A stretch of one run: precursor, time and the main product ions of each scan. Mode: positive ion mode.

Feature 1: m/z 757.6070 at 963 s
(757.6152 1.00)  (480.3781 0.09)  (682.5018 0.07)  (696.4148 0.07)  (440.9168 0.05)  (716.4806 0.05)  (173.1007 0.04)  (296.0954 0.04)  (715.3994 0.04)  (289.0136 0.04)

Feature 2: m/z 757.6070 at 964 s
(626.5475 1.00)  (741.5352 0.62)  (503.0449 0.56)  (278.2043 0.52)  (612.7181 0.50)  (749.4936 0.42)  (695.0330 0.40)  (719.4500 0.40)  (527.0261 0.38)  (226.9635 0.36)  (255.1578 0.36)

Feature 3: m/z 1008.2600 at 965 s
(840.5262 1.00)  (627.9592 0.95)  (499.1635 0.85)  (760.8819 0.75)  (856.9450 0.63)  (925.9714 0.63)  (502.1442 0.60)  (776.7711 0.55)  (926.9731 0.53)  (343.0501 0.50)  (835.2696 0.50)  (915.5598 0.50)  (941.3295 0.50)  (174.9965 0.45)

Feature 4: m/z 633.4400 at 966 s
(515.4506 1.00)  (369.1512 0.66)  (263.1741 0.63)  (375.3354 0.60)  (484.3486 0.60)  (327.2954 0.57)  (421.9346 0.54)  (564.9026 0.54)  (589.3886 0.54)  (243.9368 0.51)

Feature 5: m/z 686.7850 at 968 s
(686.7934 1.00)  (634.2358 0.03)  (459.2984 0.03)  (655.6335 0.02)  (161.0634 0.02)  (570.3858 0.02)  (685.1884 0.02)  (622.6505 0.01)  (425.9346 0.01)  (680.4626 0.01)  (652.4491 0.01)  (140.0680 0.01)  (185.1299 0.01)  (276.2126 0.01)

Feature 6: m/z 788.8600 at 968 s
(788.8655 1.00)  (503.2826 0.17)  (371.1874 0.11)  (416.2988 0.09)  (703.8998 0.09)  (86.1033 0.09)  (737.5044 0.09)  (748.9362 0.09)  (486.8836 0.08)  (728.6629 0.08)  (525.3365 0.07)  (300.6739 0.06)  (776.2894 0.06)  (263.2276 0.06)

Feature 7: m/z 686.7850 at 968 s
(376.1855 1.00)  (434.8047 0.93)  (614.6291 0.86)  (495.8214 0.72)  (283.9532 0.69)  (408.1302 0.69)  (438.7483 0.69)  (427.2932 0.65)  (175.0939 0.62)  (370.2986 0.62)

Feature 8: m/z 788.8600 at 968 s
(788.8687 1.00)  (578.6312 0.26)  (596.3564 0.23)  (727.4686 0.21)  (502.8658 0.20)  (781.5029 0.20)  (619.0726 0.19)  (299.1500 0.18)  (550.1096 0.18)  (785.1349 0.18)  (157.0997 0.16)  (748.9316 0.16)  (758.7058 0.16)

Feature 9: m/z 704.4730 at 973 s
(462.2894 1.00)  (186.1169 0.49)  (493.1309 0.49)  (506.3402 0.47)  (686.7880 0.47)  (176.1442 0.44)  (607.3737 0.44)  (662.9904 0.44)  (449.5227 0.40)

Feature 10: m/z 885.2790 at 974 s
(373.1518 1.00)  (572.1577 0.76)  (531.1180 0.73)  (709.4793 0.68)  (217.0935 0.65)  (858.2216 0.62)  (633.2702 0.57)  (186.1223 0.54)  (365.1008 0.54)  (415.0320 0.51)  (444.9807 0.51)  (740.9815 0.51)  (663.0823 0.49)  (743.2186 0.49)

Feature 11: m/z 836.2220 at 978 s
(836.2339 1.00)  (358.0789 0.78)  (356.0669 0.69)  (357.0749 0.67)  (356.0887 0.64)  (505.1117 0.58)  (281.0515 0.52)  (222.0893 0.47)  (708.7408 0.39)  (359.0653 0.35)  (357.0598 0.33)  (355.0650 0.31)  (480.8068 0.30)  (281.1300 0.27)

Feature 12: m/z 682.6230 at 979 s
(664.6254 1.00)  (665.6312 0.50)  (280.2675 0.28)  (646.6168 0.18)  (280.2813 0.17)  (628.5935 0.16)  (665.6492 0.14)  (262.2545 0.13)  (357.1517 0.11)  (340.3730 0.11)  (646.5899 0.11)  (682.6302 0.11)  (226.9693 0.10)  (545.4169 0.10)

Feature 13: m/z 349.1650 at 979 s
(139.1492 1.00)  (104.9798 0.41)  (289.1863 0.41)  (268.0615 0.39)  (125.0243 0.35)  (99.0393 0.32)  (184.0843 0.32)  (90.9803 0.31)  (133.9879 0.25)  (235.1295 0.24)  (291.1573 0.24)  (332.0627 0.24)

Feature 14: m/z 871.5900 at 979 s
(871.5854 1.00)  (427.3517 0.19)  (685.0152 0.19)  (582.3789 0.18)  (567.9348 0.17)  (670.6927 0.16)  (711.0938 0.16)  (171.1029 0.15)  (854.8477 0.15)  (216.9294 0.13)  (348.9934 0.13)  (397.0756 0.13)  (522.9172 0.13)  (767.1776 0.13)

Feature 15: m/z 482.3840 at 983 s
(441.2944 1.00)  (442.2973 0.20)  (320.1744 0.14)  (133.0905 0.11)  (442.2779 0.06)  (315.1159 0.05)  (339.0731 0.05)  (207.0372 0.05)  (333.2009 0.05)  (255.2257 0.04)  (462.2632 0.04)  (133.0816 0.04)

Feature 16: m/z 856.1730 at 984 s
(856.1749 1.00)  (708.0348 0.16)  (696.1373 0.13)  (637.8600 0.10)  (303.1103 0.09)  (278.2038 0.09)  (296.2082 0.09)  (681.7190 0.09)  (793.5241 0.09)  (816.5233 0.09)

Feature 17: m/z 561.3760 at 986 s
(561.3808 1.00)  (479.9809 0.19)  (485.3426 0.17)  (517.1124 0.17)  (362.9305 0.13)  (322.9875 0.11)  (369.0820 0.09)

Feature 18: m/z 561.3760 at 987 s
(239.2453 1.00)  (409.1302 0.67)  (306.9120 0.60)  (521.3853 0.49)  (503.2143 0.44)  (173.0851 0.42)  (332.9955 0.42)  (358.0954 0.42)

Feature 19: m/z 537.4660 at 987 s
(271.2640 1.00)  (281.1129 0.71)  (216.0649 0.64)  (403.1338 0.50)  (305.1261 0.45)  (164.0734 0.43)  (186.1294 0.43)  (283.0500 0.43)  (343.0310 0.43)  (497.2366 0.43)

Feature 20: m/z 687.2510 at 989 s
(437.0016 1.00)  (687.2495 0.88)  (660.3972 0.59)  (670.4578 0.56)  (647.5427 0.51)  (331.1046 0.49)  (646.5659 0.49)  (415.2655 0.46)  (647.0136 0.46)  (420.9482 0.44)  (445.8804 0.44)

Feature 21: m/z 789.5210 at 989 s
(789.5326 1.00)  (768.2302 0.24)  (567.9162 0.17)  (226.9487 0.14)  (748.9444 0.09)  (346.9307 0.08)  (766.5544 0.08)  (772.4787 0.08)  (158.9624 0.07)  (564.1931 0.07)  (768.1882 0.07)  (335.0421 0.06)  (708.9703 0.06)  (178.1007 0.06)

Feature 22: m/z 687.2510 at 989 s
(368.9617 1.00)  (674.4545 0.79)  (670.4513 0.76)  (574.9852 0.59)  (380.9179 0.56)  (226.9425 0.53)  (570.9293 0.53)

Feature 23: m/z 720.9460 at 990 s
(680.2863 1.00)  (243.9359 0.86)  (425.1593 0.57)  (517.3371 0.57)  (422.8800 0.54)  (603.9457 0.54)  (311.9386 0.51)  (638.9583 0.51)  (698.8223 0.51)

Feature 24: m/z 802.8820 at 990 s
(802.8918 1.00)  (781.2227 0.97)  (569.8865 0.57)  (598.0049 0.50)  (464.8937 0.40)  (783.8637 0.36)  (687.8151 0.32)  (132.9897 0.30)  (644.0739 0.29)  (569.0764 0.27)  (774.2728 0.26)  (781.8494 0.26)  (456.8681 0.25)  (414.3291 0.23)

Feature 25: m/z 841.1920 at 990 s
(841.2010 1.00)  (706.9604 0.16)  (669.0276 0.11)  (787.0174 0.11)  (812.5953 0.09)  (592.9729 0.08)  (776.6594 0.08)  (436.9826 0.07)  (712.9363 0.07)  (516.3265 0.07)  (633.1218 0.07)  (607.4025 0.06)  (746.9914 0.06)  (534.0848 0.06)

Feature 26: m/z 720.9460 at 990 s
(720.9556 1.00)  (380.8878 0.63)  (716.9829 0.51)  (381.0237 0.44)  (243.9433 0.37)  (363.9350 0.29)  (473.6637 0.29)  (431.0123 0.26)  (522.9780 0.26)  (432.9705 0.25)  (387.3973 0.23)  (660.5079 0.23)  (663.5822 0.23)  (680.4590 0.23)

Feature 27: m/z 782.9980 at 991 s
(453.8600 1.00)  (755.4961 0.52)  (397.1160 0.39)  (628.1992 0.39)  (715.6169 0.37)  (765.9932 0.37)  (668.4446 0.36)  (737.5083 0.33)  (430.9181 0.31)  (243.9346 0.30)  (428.9377 0.30)  (224.9816 0.28)  (549.3698 0.27)

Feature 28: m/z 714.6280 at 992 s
(714.6185 1.00)  (386.0533 0.31)  (321.9851 0.26)  (692.4032 0.24)  (565.2644 0.22)  (417.2322 0.21)  (561.0112 0.20)  (659.8885 0.20)  (699.4421 0.16)  (247.1680 0.15)  (357.7467 0.15)  (421.1211 0.15)  (446.2543 0.15)  (559.7915 0.15)

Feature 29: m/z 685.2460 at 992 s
(226.9520 1.00)  (294.9438 0.81)  (640.3414 0.76)  (580.1875 0.61)  (673.6953 0.51)  (243.9409 0.47)  (666.7861 0.41)  (158.9652 0.39)  (584.6196 0.39)  (430.9153 0.36)  (519.3013 0.36)  (158.9781 0.32)  (362.9194 0.32)  (430.8940 0.31)

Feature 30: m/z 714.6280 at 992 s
(714.6378 1.00)  (686.8081 0.04)  (674.7480 0.04)  (289.9268 0.03)  (451.1570 0.03)  (601.9748 0.03)  (376.3215 0.03)  (668.5744 0.03)  (427.4301 0.03)  (579.7601 0.03)  (377.3231 0.03)  (452.9003 0.03)  (369.0783 0.02)  (449.5010 0.02)

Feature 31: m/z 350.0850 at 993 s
(268.0616 1.00)  (227.0356 0.13)  (211.0043 0.11)  (210.0088 0.10)  (269.0640 0.10)  (251.0365 0.03)  (309.0881 0.03)

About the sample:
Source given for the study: cover crops
Preparation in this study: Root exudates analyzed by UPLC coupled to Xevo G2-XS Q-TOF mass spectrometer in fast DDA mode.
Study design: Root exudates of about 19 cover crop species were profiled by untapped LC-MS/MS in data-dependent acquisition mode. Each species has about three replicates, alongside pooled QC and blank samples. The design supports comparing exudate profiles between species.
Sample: material: root exudate
Data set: CoverCrop RootExudates LCMS/MS DDA
